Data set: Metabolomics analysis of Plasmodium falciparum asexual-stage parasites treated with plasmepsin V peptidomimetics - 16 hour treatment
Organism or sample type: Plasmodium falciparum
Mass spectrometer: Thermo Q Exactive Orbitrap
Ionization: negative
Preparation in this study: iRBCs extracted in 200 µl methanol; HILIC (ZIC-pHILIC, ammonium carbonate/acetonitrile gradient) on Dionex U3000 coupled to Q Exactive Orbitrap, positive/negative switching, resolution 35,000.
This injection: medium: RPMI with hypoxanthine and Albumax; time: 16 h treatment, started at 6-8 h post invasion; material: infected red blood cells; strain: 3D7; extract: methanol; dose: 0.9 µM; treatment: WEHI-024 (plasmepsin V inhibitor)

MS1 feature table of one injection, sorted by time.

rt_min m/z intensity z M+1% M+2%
15.66 794.579 4.2e4 - - -
15.68 118.964 1.5e5 - - -
15.68 782.544 1.0e5 1 47 -
15.68 756.623 7.8e4 - - -
15.68 160.976 7.5e4 - - -
15.68 241.947 6.9e4 - - -
15.68 394.782 5.8e4 - - -
15.68 236.907 4.1e4 - - -
15.70 98.949 1.6e5 - - -
15.70 814.554 1.1e5 - - -
15.70 116.975 1.0e5 - - -
15.70 440.771 9.8e4 - - -
15.70 239.863 6.9e4 - - -
15.71 698.689 1.3e5 - - -
15.71 505.730 1.2e5 - - -
15.71 276.854 1.1e5 - - -
15.71 116.967 1.0e5 - - -
15.71 850.515 9.5e4 - - -
15.71 706.643 9.0e4 - - -
15.71 587.707 8.4e4 1 54 -
15.71 950.469 4.3e4 - - -
15.73 432.738 2.0e5 - - -
15.73 774.601 1.4e5 1 41 82
15.73 888.470 8.1e4 - - -
15.73 788.513 7.6e4 - - -
15.73 644.643 6.8e4 - - -
15.73 632.174 6.0e4 - - -
15.73 475.730 5.8e4 - - -
15.73 936.558 5.4e4 - - -
15.73 1026.381 5.3e4 - - -
15.74 638.686 2.4e5 - - -
15.74 229.012 1.6e5 - - -
15.74 714.598 1.5e5 - - -
15.74 650.598 1.4e5 - - -
15.74 97.984 1.1e5 - - -
15.74 655.665 9.2e4 - - -
15.74 852.511 9.1e4 - - -
15.74 261.909 8.1e4 - - -
15.74 806.599 6.9e4 - - -
15.74 662.622 6.2e4 - - -
